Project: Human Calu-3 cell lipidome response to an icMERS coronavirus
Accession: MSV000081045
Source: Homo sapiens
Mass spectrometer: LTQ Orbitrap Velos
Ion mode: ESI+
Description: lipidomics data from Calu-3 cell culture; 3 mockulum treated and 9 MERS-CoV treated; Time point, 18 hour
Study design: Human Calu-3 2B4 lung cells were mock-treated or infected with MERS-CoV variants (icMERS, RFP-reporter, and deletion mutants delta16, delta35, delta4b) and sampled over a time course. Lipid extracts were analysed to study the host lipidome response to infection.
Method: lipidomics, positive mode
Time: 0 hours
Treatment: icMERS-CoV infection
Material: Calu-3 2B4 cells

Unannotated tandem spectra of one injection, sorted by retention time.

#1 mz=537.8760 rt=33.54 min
{167.9966, 15}
{261.1647, 6}
{281.1642, 12}
{282.0492, 14}
{283.0344, 7}
{313.3365, 7}
{339.3589, 6}
{382.4238, 6}
{419.9251, 8}
{423.8967, 7}
{452.6826, 8}
{453.3600, 8}
{456.3257, 6}
{477.3387, 66}
{478.0472, 33}
{479.0761, 30}
{480.3047, 10}
{487.9877, 8}
{494.0543, 8}
{495.2602, 11}
{503.6017, 11}
{504.3423, 8}
{505.1211, 29}
{519.4403, 66}
{520.3472, 85}
{521.2057, 100}
{522.0491, 7}
{529.1371, 6}

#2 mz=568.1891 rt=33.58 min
{163.0470, 3}
{297.2672, 2}
{355.1277, 3}
{371.1529, 41}
{445.3518, 2}
{452.5002, 2}
{481.4731, 2}
{483.2279, 6}
{484.0353, 3}
{486.4359, 2}
{487.3402, 2}
{503.1939, 4}
{505.5510, 3}
{506.4195, 2}
{507.4684, 3}
{508.3211, 3}
{509.2996, 1}
{510.4476, 3}
{519.1017, 100}
{519.8368, 2}
{522.4939, 2}
{523.4777, 2}
{532.4203, 3}
{533.5656, 2}
{540.6480, 2}
{549.6212, 9}
{550.5035, 20}
{551.3736, 14}

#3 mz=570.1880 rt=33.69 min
{357.2715, 3}
{371.0818, 14}
{372.2191, 11}
{373.1046, 40}
{440.4566, 2}
{483.2079, 3}
{485.1943, 6}
{485.9331, 3}
{505.2325, 2}
{509.5162, 5}
{510.5492, 2}
{511.4130, 5}
{512.3986, 4}
{513.3444, 6}
{514.4371, 2}
{519.9941, 4}
{521.1600, 100}
{522.0588, 2}
{533.7056, 3}
{534.5286, 3}
{535.3671, 2}
{540.4781, 2}
{546.8589, 2}
{551.5537, 13}
{552.4487, 19}
{553.4653, 26}
{560.8162, 3}
{562.0748, 6}

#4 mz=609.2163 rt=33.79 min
{184.0363, 10}
{222.0429, 8}
{285.0352, 7}
{311.2752, 14}
{355.1304, 21}
{414.4237, 7}
{421.3552, 7}
{477.4334, 7}
{492.9150, 15}
{494.3479, 8}
{523.9211, 17}
{524.9102, 10}
{534.4188, 10}
{535.2780, 11}
{547.6369, 8}
{549.2641, 23}
{550.8331, 26}
{551.6058, 14}
{563.6391, 10}
{564.6746, 13}
{565.5371, 7}
{573.5365, 10}
{577.2950, 15}
{578.8085, 8}
{586.8196, 9}
{591.0394, 49}
{591.7746, 100}
{592.5056, 71}

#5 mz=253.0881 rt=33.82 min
{59.0653, 18}
{71.0615, 3}
{109.1340, 2}
{129.0571, 3}
{135.0730, 2}
{137.0415, 4}
{138.1503, 3}
{141.0667, 2}
{147.1934, 3}
{150.9519, 5}
{161.0968, 2}
{165.1468, 5}
{167.1037, 4}
{168.9948, 6}
{175.1115, 6}
{178.1656, 4}
{179.1588, 5}
{190.9822, 3}
{193.0042, 46}
{194.1827, 5}
{195.0316, 38}
{196.2314, 20}
{197.2095, 4}
{207.1755, 12}
{210.9917, 72}
{217.2441, 16}
{235.1472, 100}
{236.2422, 22}

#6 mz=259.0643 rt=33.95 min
{107.1388, 2}
{114.9135, 5}
{125.0871, 2}
{138.9886, 2}
{155.8123, 2}
{156.9601, 7}
{160.1607, 2}
{168.9630, 2}
{217.0174, 12}
{226.7975, 2}
{259.0647, 100}

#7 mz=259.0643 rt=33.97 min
{81.0379, 4}
{90.0216, 7}
{111.0790, 7}
{128.9253, 16}
{135.0984, 13}
{145.0886, 9}
{147.0829, 28}
{149.1340, 12}
{151.1803, 4}
{156.8859, 16}
{159.0491, 4}
{163.2023, 6}
{165.0404, 7}
{170.9035, 8}
{183.2094, 6}
{185.0994, 13}
{199.1891, 23}
{200.2110, 11}
{201.0226, 4}
{203.7631, 14}
{215.1708, 10}
{217.0619, 43}
{218.0876, 33}
{223.1889, 5}
{229.2518, 9}
{231.1941, 18}
{241.1526, 100}
{242.1677, 24}

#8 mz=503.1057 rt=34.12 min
{128.9534, 25}
{147.0655, 48}
{149.0449, 84}
{167.0552, 9}
{212.0743, 4}
{221.0837, 24}
{253.1423, 5}
{281.0508, 100}
{299.0609, 58}
{326.9652, 30}
{341.0175, 26}
{344.9749, 29}
{348.3614, 23}
{359.0267, 10}
{406.3964, 4}
{415.0357, 52}
{464.3747, 5}

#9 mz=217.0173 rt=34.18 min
{81.0821, 1}
{83.1017, 5}
{84.9958, 2}
{88.9512, 1}
{106.0808, 1}
{111.0952, 4}
{114.1266, 8}
{115.0614, 10}
{129.0399, 5}
{129.9931, 3}
{133.1613, 2}
{142.0069, 2}
{147.1036, 5}
{155.0045, 67}
{155.9548, 6}
{157.0047, 100}
{157.9836, 10}
{159.0641, 4}
{161.1400, 3}
{171.1603, 2}
{173.0597, 75}
{174.0988, 4}
{174.9821, 15}
{175.9673, 16}
{198.2124, 3}
{199.0117, 73}
{200.2276, 4}

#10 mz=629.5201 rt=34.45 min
{140.1069, 1}
{363.2740, 2}
{364.2813, 1}
{431.3364, 18}
{444.3439, 1}
{452.9740, 1}
{461.3339, 2}
{475.3983, 8}
{487.3979, 2}
{500.4048, 1}
{517.3967, 34}
{543.4611, 7}
{555.4634, 1}
{556.4655, 1}
{557.4764, 1}
{614.4991, 2}
{629.5212, 100}

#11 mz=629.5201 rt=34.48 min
{363.4358, 1}
{364.3397, 4}
{430.4344, 1}
{431.3989, 25}
{432.3890, 2}
{461.4017, 5}
{475.4749, 9}
{476.5548, 4}
{487.4454, 10}
{500.5278, 2}
{517.4597, 100}
{518.4598, 11}
{542.9432, 1}
{543.5574, 15}
{544.5288, 2}
{557.5955, 1}
{573.5850, 2}
{599.6257, 2}
{611.6752, 1}
{614.5522, 1}

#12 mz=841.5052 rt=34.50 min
{184.0716, 2}
{208.0427, 4}
{457.3234, 2}
{483.4177, 1}
{484.4305, 3}
{515.3770, 2}
{560.4615, 1}
{581.5642, 100}
{656.5411, 42}
{690.3392, 2}
{701.7356, 3}
{703.8914, 2}
{715.0888, 1}
{718.6378, 2}
{724.6033, 2}
{728.5117, 2}
{740.6741, 2}
{743.7454, 2}
{754.7336, 5}
{756.6541, 10}
{757.3797, 3}
{781.5980, 5}
{783.6584, 6}
{784.4185, 2}
{797.8257, 4}
{798.6230, 1}
{821.0183, 1}
{823.7158, 17}

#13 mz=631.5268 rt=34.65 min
{128.9541, 1}
{353.0430, 1}
{431.3347, 1}
{432.3396, 4}
{433.3415, 3}
{454.9747, 4}
{463.3354, 1}
{475.3982, 1}
{476.4032, 3}
{477.4040, 1}
{489.3999, 1}
{517.3986, 1}
{518.3999, 10}
{519.4025, 14}
{544.4634, 2}
{545.4667, 3}
{558.4727, 1}
{616.5115, 1}
{631.5275, 100}

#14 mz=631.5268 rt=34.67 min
{364.2925, 3}
{365.3438, 4}
{366.3698, 2}
{431.3419, 4}
{432.4623, 16}
{433.4581, 12}
{462.4145, 3}
{463.4181, 2}
{475.4057, 5}
{476.4783, 10}
{477.4891, 10}
{488.5333, 5}
{489.4575, 4}
{517.3943, 9}
{518.4376, 69}
{519.4441, 100}
{520.5158, 6}
{544.5772, 10}
{545.5089, 19}
{546.4715, 2}
{557.6365, 2}
{559.6141, 3}
{572.7604, 2}
{575.4531, 2}
{601.6176, 2}
{613.5772, 6}
{614.5370, 6}
{615.5931, 2}

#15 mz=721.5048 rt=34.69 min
{183.9889, 59}
{337.4119, 15}
{364.4260, 13}
{415.9950, 14}
{424.4762, 20}
{437.1902, 12}
{579.2831, 14}
{597.7468, 21}
{605.3386, 30}
{606.6876, 49}
{609.9609, 15}
{623.2188, 18}
{636.1336, 41}
{636.9266, 23}
{645.5011, 74}
{659.4431, 15}
{661.3560, 25}
{662.0599, 14}
{663.5643, 48}
{665.4371, 22}
{676.6255, 13}
{677.6055, 22}
{685.5265, 14}
{702.9733, 28}
{703.6386, 100}
{704.6472, 64}
{705.5940, 52}
{707.5952, 15}

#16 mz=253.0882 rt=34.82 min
{99.0854, 2}
{111.1081, 3}
{123.0902, 6}
{128.9617, 4}
{136.9798, 4}
{138.1410, 8}
{145.0535, 2}
{147.1207, 2}
{149.1345, 3}
{151.0721, 5}
{168.9371, 9}
{175.0764, 4}
{177.0106, 3}
{178.1828, 11}
{179.1195, 2}
{183.1195, 2}
{192.9954, 39}
{195.1111, 40}
{196.1785, 28}
{207.1439, 12}
{209.1987, 2}
{210.9962, 66}
{212.1861, 3}
{217.2086, 15}
{224.2147, 2}
{225.1330, 2}
{235.1881, 100}
{236.1947, 15}

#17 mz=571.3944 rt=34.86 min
{196.1481, 8}
{283.2153, 13}
{340.2962, 12}
{393.4268, 8}
{413.3806, 8}
{443.6836, 8}
{483.2998, 9}
{485.4229, 10}
{486.4069, 22}
{487.2965, 7}
{493.2528, 8}
{510.8063, 16}
{511.5149, 39}
{512.5012, 17}
{513.5389, 15}
{522.3596, 12}
{525.4422, 13}
{526.7536, 11}
{528.5192, 10}
{529.6426, 11}
{535.5271, 10}
{536.4457, 10}
{549.5580, 7}
{552.5933, 12}
{553.4274, 100}
{554.3340, 90}
{562.7631, 80}
{563.5238, 11}

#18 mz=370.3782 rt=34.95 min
{95.0853, 3}
{97.1009, 2}
{104.9916, 1}
{106.0858, 1}
{109.1013, 3}
{111.1161, 2}
{116.9678, 13}
{118.9834, 2}
{123.1164, 2}
{128.9531, 4}
{134.9789, 1}
{159.0150, 3}
{192.8969, 2}
{195.0359, 100}
{244.9586, 1}
{252.9534, 1}
{268.9490, 7}
{295.0015, 1}
{310.9965, 8}
{323.3292, 1}
{329.0068, 11}
{352.3570, 12}
{353.0428, 4}

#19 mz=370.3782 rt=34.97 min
{111.0305, 5}
{124.0860, 3}
{167.1249, 3}
{195.0794, 22}
{222.1617, 3}
{258.2347, 3}
{269.0510, 4}
{284.8542, 7}
{286.0789, 3}
{289.0417, 4}
{295.1380, 7}
{296.1686, 4}
{297.2049, 3}
{310.2497, 6}
{311.1175, 10}
{312.1804, 4}
{313.2234, 3}
{314.3183, 3}
{315.2680, 3}
{324.3833, 4}
{328.1309, 4}
{329.0013, 62}
{335.3802, 11}
{340.4004, 7}
{352.3557, 100}
{353.2953, 29}
{355.1420, 12}
{362.3370, 3}

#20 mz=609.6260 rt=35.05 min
{101.9681, 5}
{128.9535, 14}
{136.0390, 6}
{137.0283, 6}
{149.0447, 9}
{184.0721, 24}
{221.0837, 32}
{239.0941, 11}
{248.1098, 6}
{273.0063, 5}
{281.0505, 20}
{285.0094, 12}
{298.9705, 5}
{334.0342, 6}
{355.0692, 100}
{400.9846, 10}
{415.0307, 7}
{430.8917, 5}
{519.8937, 8}
{570.7415, 5}

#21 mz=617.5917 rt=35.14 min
{320.2875, 100}
{355.7610, 1}
{425.2744, 1}
{497.3090, 1}
{505.4467, 10}
{506.2785, 1}
{509.3433, 1}
{517.4000, 1}
{524.1872, 2}
{529.5423, 1}
{531.7588, 2}
{532.4855, 2}
{533.0967, 2}
{541.5140, 1}
{552.4515, 1}
{557.4784, 3}
{558.2833, 2}
{559.2292, 3}
{560.5487, 2}
{566.3732, 1}
{571.6976, 1}
{581.2696, 1}
{582.4410, 2}
{599.5489, 13}
{600.5166, 12}
{601.3382, 1}
{605.6221, 2}
{608.1021, 2}

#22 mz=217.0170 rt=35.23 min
{59.0155, 3}
{73.0410, 1}
{111.0327, 10}
{113.9958, 5}
{115.0873, 4}
{129.0226, 4}
{132.9251, 1}
{135.0408, 2}
{143.0275, 4}
{155.0150, 35}
{155.9793, 2}
{157.0568, 100}
{157.9999, 6}
{158.9831, 5}
{163.0655, 2}
{170.9759, 3}
{173.0655, 43}
{175.0187, 6}
{175.8957, 21}
{182.0589, 4}
{189.0582, 3}
{198.0193, 4}
{199.0255, 66}
{200.0777, 2}

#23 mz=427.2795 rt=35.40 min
{111.0777, 7}
{129.0401, 19}
{183.1041, 10}
{185.0320, 13}
{202.9917, 5}
{241.1086, 4}
{255.3045, 4}
{267.3051, 14}
{268.2165, 8}
{269.1562, 100}
{287.3014, 32}
{297.2503, 5}
{301.1972, 5}
{313.3143, 8}
{315.2851, 22}
{325.2916, 4}
{329.2528, 8}
{341.9760, 4}
{343.0326, 9}
{367.2331, 24}
{368.2085, 5}
{369.1833, 15}
{371.4023, 5}
{383.7733, 9}
{391.2317, 9}
{409.3552, 75}
{410.3835, 27}
{418.7181, 5}

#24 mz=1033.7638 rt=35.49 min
{379.3947, 31}
{389.0345, 35}
{625.8470, 47}
{685.5920, 53}
{693.9721, 30}
{718.0093, 48}
{749.5363, 53}
{863.8928, 43}
{888.6782, 36}
{892.7996, 37}
{913.6213, 32}
{919.7216, 32}
{931.3861, 57}
{948.1863, 45}
{949.0291, 94}
{949.7994, 46}
{951.0365, 30}
{952.2847, 90}
{955.5224, 31}
{973.5653, 83}
{976.7076, 75}
{987.0922, 30}
{997.8847, 100}
{998.8112, 82}
{1002.0285, 51}
{1004.0770, 31}
{1012.4918, 57}
{1015.9124, 80}

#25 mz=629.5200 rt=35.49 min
{98.0964, 2}
{128.9528, 2}
{140.1065, 2}
{363.2737, 5}
{364.2778, 3}
{374.8528, 2}
{431.3361, 31}
{432.3388, 40}
{453.9781, 2}
{454.9737, 6}
{461.3315, 4}
{462.3364, 5}
{475.3972, 22}
{476.4010, 18}
{487.3978, 3}
{488.3995, 4}
{500.3989, 2}
{501.4072, 3}
{517.3962, 32}
{518.3989, 75}
{543.4627, 6}
{544.4634, 18}
{556.4657, 3}
{557.4710, 3}
{558.4816, 2}
{574.4637, 2}
{615.4993, 4}
{629.5198, 100}

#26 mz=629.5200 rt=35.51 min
{363.3551, 1}
{364.2732, 4}
{365.3454, 2}
{431.4115, 11}
{432.3856, 21}
{461.4523, 1}
{462.4450, 6}
{475.5027, 7}
{476.4260, 9}
{477.4583, 1}
{487.4433, 3}
{488.5744, 6}
{500.5553, 2}
{517.4483, 31}
{518.4438, 100}
{519.5167, 8}
{543.4577, 6}
{544.5326, 19}
{545.4919, 3}
{557.5953, 1}
{558.5334, 1}
{570.6938, 1}
{572.6019, 1}
{573.5748, 1}
{574.5526, 2}
{600.5549, 4}
{612.5488, 3}
{613.5716, 3}

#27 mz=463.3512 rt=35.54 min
{95.0845, 33}
{97.9325, 31}
{109.1011, 47}
{128.9533, 100}
{158.9049, 27}
{170.0865, 26}
{175.0264, 27}
{176.1753, 27}
{239.8707, 31}
{245.2941, 30}
{308.1071, 31}
{405.4590, 27}
{445.4042, 31}

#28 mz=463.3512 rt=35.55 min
{121.0624, 3}
{155.0138, 4}
{164.8751, 3}
{305.0781, 4}
{307.2952, 3}
{322.9986, 3}
{333.3257, 9}
{336.0483, 3}
{343.3712, 3}
{347.0836, 4}
{363.1568, 3}
{375.4553, 5}
{378.1984, 5}
{380.9647, 9}
{382.2664, 4}
{403.2302, 21}
{404.2136, 6}
{405.3086, 14}
{407.3017, 3}
{417.4600, 6}
{419.0992, 9}
{420.3673, 4}
{427.4572, 9}
{428.3566, 4}
{431.4446, 3}
{445.4491, 100}
{446.3722, 38}
{454.8284, 4}

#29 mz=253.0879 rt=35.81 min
{59.0250, 23}
{111.0294, 8}
{113.1332, 4}
{123.0031, 8}
{137.1311, 5}
{138.0934, 16}
{150.0915, 4}
{151.0601, 6}
{153.0851, 5}
{155.1044, 4}
{167.2119, 6}
{168.9342, 5}
{177.0074, 4}
{178.0650, 7}
{179.1626, 6}
{189.2008, 4}
{193.0068, 63}
{193.9861, 6}
{195.0073, 51}
{196.1339, 33}
{197.2084, 7}
{207.1449, 12}
{210.2265, 4}
{210.9732, 72}
{217.0970, 14}
{225.1931, 5}
{235.1173, 100}
{236.2814, 19}

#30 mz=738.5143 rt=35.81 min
{184.0730, 100}
{185.0768, 25}
{186.0775, 11}
{738.5173, 11}

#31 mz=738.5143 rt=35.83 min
{183.9834, 100}
{185.0515, 32}
{185.9698, 8}
{375.2238, 1}
{388.1252, 1}
{426.1885, 1}
{436.4004, 3}
{480.5787, 1}
{499.4916, 2}
{500.4951, 1}
{555.7452, 2}
{597.9275, 1}
{608.3092, 2}
{640.7021, 3}
{641.5388, 2}
{650.2277, 1}
{653.1500, 2}
{653.8520, 1}
{661.3236, 2}
{663.0458, 1}
{678.6014, 4}
{680.4179, 2}
{681.2985, 1}
{687.8423, 1}
{693.8336, 2}
{694.7184, 1}
{720.6941, 7}
{721.5734, 3}

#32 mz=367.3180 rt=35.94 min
{83.0720, 4}
{95.0490, 5}
{97.0580, 7}
{109.0671, 7}
{111.0964, 6}
{123.0535, 10}
{125.0328, 4}
{139.1495, 5}
{149.1169, 11}
{151.0880, 6}
{153.0843, 5}
{177.2155, 6}
{191.1529, 14}
{205.2169, 6}
{227.2614, 5}
{233.2380, 10}
{270.2604, 4}
{283.1617, 4}
{307.2462, 11}
{309.0493, 33}
{311.3042, 5}
{321.3773, 6}
{324.3541, 4}
{331.3283, 23}
{339.3944, 4}
{340.0993, 5}
{349.2758, 100}
{350.2776, 10}

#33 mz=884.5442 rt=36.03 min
{385.2362, 6}
{599.6694, 6}
{624.6199, 38}
{627.9036, 8}
{685.9391, 7}
{694.5077, 6}
{699.7752, 9}
{722.6464, 6}
{756.8799, 12}
{780.7907, 10}
{795.3058, 6}
{797.6119, 100}
{798.6340, 28}
{799.6778, 26}
{800.5391, 16}
{818.5968, 8}
{824.6273, 16}
{827.6169, 7}
{839.5977, 8}
{841.1423, 7}
{842.3104, 6}
{845.5218, 10}
{846.6125, 9}
{848.8583, 6}
{853.4951, 8}
{866.7833, 21}
{867.6626, 10}
{875.8361, 10}

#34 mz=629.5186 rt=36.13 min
{121.0563, 1}
{128.9534, 4}
{140.1070, 2}
{315.2935, 1}
{322.3380, 1}
{350.8706, 5}
{353.0437, 2}
{363.2705, 2}
{368.8829, 2}
{388.2809, 1}
{412.6949, 1}
{431.3357, 19}
{452.9740, 15}
{453.9768, 4}
{461.3334, 2}
{475.3980, 11}
{487.3947, 3}
{490.7258, 1}
{517.3964, 37}
{522.6140, 1}
{542.8909, 2}
{543.4608, 6}
{555.4728, 1}
{557.4712, 2}
{570.3583, 3}
{614.4910, 2}
{617.3660, 1}
{629.5206, 100}

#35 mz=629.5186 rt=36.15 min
{364.3869, 3}
{388.4447, 2}
{431.4668, 24}
{432.4651, 5}
{461.4632, 7}
{475.4944, 9}
{476.5420, 4}
{487.4495, 8}
{488.5174, 2}
{501.4638, 2}
{517.4402, 100}
{518.4948, 19}
{543.4180, 11}
{544.3058, 6}
{545.2311, 4}
{555.5013, 2}
{557.5995, 2}
{569.4732, 5}
{570.4498, 5}
{571.3138, 5}
{584.7126, 2}
{585.8707, 2}
{586.8329, 5}
{599.7428, 2}
{607.0200, 2}
{610.7025, 2}
{611.5366, 8}
{612.4873, 9}

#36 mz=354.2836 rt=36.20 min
{97.1061, 1}
{103.0126, 100}
{119.0513, 1}
{151.1342, 1}
{163.1828, 3}
{169.1491, 1}
{175.0273, 50}
{200.1256, 3}
{211.2005, 1}
{241.1006, 1}
{256.1529, 2}
{267.0331, 5}
{269.0117, 3}
{273.1956, 2}
{285.0413, 2}
{294.1921, 3}
{296.2346, 5}
{300.2447, 1}
{302.3188, 1}
{308.3615, 1}
{310.2943, 4}
{311.1646, 2}
{312.3329, 9}
{318.3862, 5}
{319.2913, 2}
{326.3574, 1}
{336.3587, 31}
{337.2290, 36}

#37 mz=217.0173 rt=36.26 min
{74.9720, 2}
{114.8441, 9}
{133.0402, 1}
{136.0294, 1}
{147.1729, 2}
{155.0923, 49}
{156.1323, 8}
{157.1374, 100}
{158.1081, 10}
{161.1870, 2}
{171.1867, 4}
{173.1089, 65}
{174.1079, 5}
{175.0663, 12}
{176.0011, 9}
{189.1036, 7}
{189.9928, 1}
{194.0769, 4}
{198.1678, 11}
{199.1215, 79}
{200.2133, 5}

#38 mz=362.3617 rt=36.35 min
{133.0553, 8}
{150.1465, 6}
{191.1750, 14}
{193.1003, 10}
{199.0420, 9}
{202.1582, 6}
{204.1680, 10}
{222.1772, 8}
{250.1457, 9}
{251.1207, 8}
{261.2331, 13}
{264.2440, 7}
{277.1373, 11}
{279.2079, 10}
{281.0697, 6}
{297.1914, 6}
{302.2921, 17}
{303.1458, 17}
{304.3475, 13}
{305.1319, 12}
{306.3552, 15}
{307.1863, 15}
{318.9930, 8}
{321.1886, 9}
{334.3902, 12}
{344.4083, 81}
{345.3282, 100}
{346.2231, 6}

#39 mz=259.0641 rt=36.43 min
{70.9552, 6}
{95.1126, 6}
{101.1364, 5}
{120.9108, 5}
{130.1705, 8}
{145.0655, 10}
{149.0786, 5}
{156.9503, 13}
{161.0016, 11}
{163.1019, 4}
{169.2070, 6}
{171.0920, 7}
{175.0959, 8}
{177.2066, 5}
{185.1078, 14}
{190.1486, 5}
{199.0974, 41}
{201.1938, 17}
{202.1004, 8}
{203.0901, 27}
{217.1400, 74}
{218.0393, 13}
{223.2305, 7}
{227.2603, 5}
{228.8463, 11}
{241.1451, 100}
{242.1804, 19}
{249.2852, 6}

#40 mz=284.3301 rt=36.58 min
{97.0082, 9}
{116.0849, 8}
{123.0808, 6}
{135.0100, 7}
{143.0331, 6}
{144.0431, 6}
{158.0180, 8}
{170.1152, 8}
{174.0680, 5}
{178.0656, 5}
{192.2077, 7}
{196.1773, 5}
{211.0493, 12}
{212.0269, 5}
{214.1726, 7}
{223.0452, 7}
{224.2230, 23}
{225.0952, 14}
{226.1546, 5}
{226.9777, 11}
{228.9871, 9}
{239.2729, 6}
{249.1860, 34}
{255.9259, 6}
{263.2761, 5}
{266.2480, 80}
{267.1960, 100}
{275.0301, 6}

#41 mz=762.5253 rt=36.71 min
{183.9898, 100}
{185.0569, 3}
{339.3325, 1}
{475.3232, 1}
{478.4147, 1}
{480.3918, 3}
{506.1125, 1}
{507.2433, 1}
{522.5662, 2}
{577.5723, 39}
{579.8035, 1}
{621.5875, 5}
{639.6855, 2}
{663.5303, 1}
{677.1958, 4}
{678.3304, 2}
{688.6747, 1}
{702.7810, 1}
{703.6321, 3}
{704.5524, 1}
{718.9490, 2}
{726.7659, 1}
{732.5698, 1}
{733.2805, 2}
{743.9613, 2}
{744.7346, 8}
{745.5794, 3}

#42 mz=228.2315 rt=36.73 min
{96.0112, 3}
{97.0219, 3}
{109.0807, 5}
{110.0974, 6}
{125.0743, 2}
{126.0560, 15}
{128.1176, 25}
{129.0863, 3}
{135.0977, 12}
{138.0674, 3}
{140.1670, 13}
{147.0192, 3}
{151.0494, 2}
{153.0326, 12}
{158.0740, 2}
{164.9244, 4}
{168.0418, 21}
{169.0445, 17}
{170.1711, 22}
{171.1877, 4}
{172.1692, 6}
{175.1072, 2}
{182.1532, 15}
{186.1387, 17}
{192.1789, 9}
{193.2211, 27}
{210.1435, 100}
{211.1496, 44}

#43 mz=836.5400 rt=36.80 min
{184.0841, 8}
{358.1838, 3}
{435.2349, 4}
{509.3425, 8}
{529.4489, 3}
{531.6478, 4}
{563.6288, 4}
{578.5494, 3}
{651.5543, 100}
{652.1920, 4}
{653.7335, 3}
{665.9270, 5}
{685.4870, 6}
{748.5674, 19}
{749.6343, 26}
{751.2583, 9}
{754.5122, 4}
{773.5598, 3}
{776.7394, 4}
{777.6200, 27}
{778.5671, 2}
{779.7073, 3}
{792.4910, 3}
{800.5716, 3}
{805.4609, 4}
{814.8229, 5}
{818.6810, 17}
{819.6534, 6}

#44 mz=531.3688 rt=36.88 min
{194.9955, 9}
{267.2703, 7}
{293.2156, 7}
{333.2480, 9}
{349.3017, 14}
{389.2031, 7}
{410.6696, 6}
{415.3590, 6}
{418.2680, 6}
{437.3714, 10}
{442.8730, 6}
{445.9051, 11}
{446.8523, 14}
{455.3129, 7}
{467.6590, 7}
{469.3448, 12}
{471.2553, 30}
{472.2515, 6}
{473.4212, 50}
{475.3546, 18}
{486.1375, 9}
{487.4883, 15}
{488.4940, 27}
{489.3064, 9}
{495.4251, 20}
{512.8771, 31}
{513.5244, 100}
{514.3422, 19}

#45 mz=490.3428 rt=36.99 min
{230.1774, 6}
{248.9304, 5}
{264.1955, 5}
{278.1123, 6}
{309.1932, 6}
{332.3030, 9}
{374.3644, 12}
{375.3820, 7}
{392.1673, 7}
{400.9222, 12}
{402.3102, 35}
{405.0012, 25}
{406.0125, 6}
{426.7717, 6}
{430.2482, 28}
{431.2960, 6}
{432.5231, 18}
{433.2389, 9}
{434.3459, 10}
{444.3299, 5}
{445.9919, 11}
{454.8738, 29}
{461.4010, 6}
{472.2987, 100}
{473.3580, 86}
{474.3258, 7}
{475.1866, 5}
{481.8411, 24}

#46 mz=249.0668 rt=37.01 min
{121.1167, 2}
{123.0293, 8}
{127.0652, 5}
{133.0211, 6}
{137.1540, 7}
{145.0357, 4}
{147.0736, 8}
{149.0273, 3}
{151.1626, 11}
{155.0533, 3}
{160.1758, 2}
{161.0982, 43}
{164.9494, 6}
{175.1546, 4}
{176.1441, 29}
{180.2325, 2}
{185.1452, 6}
{189.1934, 29}
{191.0223, 5}
{193.1359, 3}
{203.1935, 10}
{205.1920, 6}
{207.1451, 18}
{213.2648, 10}
{221.2327, 5}
{230.1717, 4}
{231.1451, 100}
{232.2605, 9}

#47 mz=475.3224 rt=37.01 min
{128.9532, 3}
{206.9774, 1}
{306.1336, 4}
{307.1347, 3}
{361.1927, 11}
{362.1958, 65}
{363.1983, 100}
{418.2578, 30}
{419.2612, 97}
{475.3231, 25}

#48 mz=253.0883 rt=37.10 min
{111.1074, 4}
{123.0588, 5}
{128.9637, 3}
{137.1046, 5}
{138.1077, 9}
{151.1673, 5}
{153.1163, 2}
{169.1086, 7}
{175.0525, 6}
{177.0323, 5}
{178.2034, 10}
{179.1091, 3}
{181.1572, 5}
{189.2100, 3}
{193.0015, 53}
{194.1837, 3}
{195.0619, 56}
{196.0786, 27}
{197.2188, 6}
{207.2009, 10}
{208.1206, 3}
{209.1218, 6}
{210.9896, 71}
{211.8483, 4}
{217.1759, 19}
{225.2135, 7}
{235.1527, 100}
{236.2574, 12}

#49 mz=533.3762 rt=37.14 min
{177.1221, 3}
{193.0401, 3}
{301.7105, 3}
{377.2354, 3}
{403.6871, 3}
{419.3661, 4}
{445.8330, 3}
{446.5034, 3}
{449.0379, 7}
{450.8932, 16}
{459.4330, 15}
{460.5013, 4}
{470.0010, 3}
{471.3108, 5}
{473.4158, 100}
{474.3174, 18}
{475.3253, 16}
{477.2130, 3}
{478.0405, 3}
{487.3403, 4}
{490.0930, 6}
{498.4924, 3}
{503.9087, 4}
{515.4250, 71}
{516.4486, 35}
{517.3620, 5}
{524.7650, 17}
{525.3838, 15}

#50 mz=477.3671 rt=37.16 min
{155.0091, 7}
{195.1883, 4}
{321.3779, 4}
{347.1557, 4}
{351.3708, 4}
{363.3202, 5}
{365.3264, 5}
{377.3240, 6}
{378.3137, 6}
{393.0434, 12}
{405.3263, 4}
{415.3630, 7}
{417.3394, 11}
{418.2605, 9}
{419.3304, 23}
{420.3682, 25}
{421.3506, 46}
{431.4424, 5}
{433.3584, 13}
{441.4298, 14}
{447.6869, 4}
{449.5263, 4}
{458.8270, 24}
{459.4808, 100}
{460.4004, 52}
{461.4042, 4}
{468.3436, 10}
{469.1229, 7}

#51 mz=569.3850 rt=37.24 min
{148.0083, 5}
{227.2158, 6}
{295.2663, 7}
{439.4969, 9}
{461.5398, 6}
{464.4407, 8}
{467.2648, 6}
{469.2431, 7}
{481.5893, 7}
{482.3122, 5}
{483.3043, 6}
{485.1531, 24}
{493.3162, 12}
{495.4521, 6}
{509.4247, 28}
{510.7525, 18}
{511.6226, 13}
{513.5245, 29}
{524.2927, 16}
{525.2044, 11}
{527.3382, 8}
{533.5708, 23}
{542.3928, 7}
{550.7365, 22}
{551.4829, 100}
{552.4796, 31}
{553.2926, 5}
{560.3514, 9}
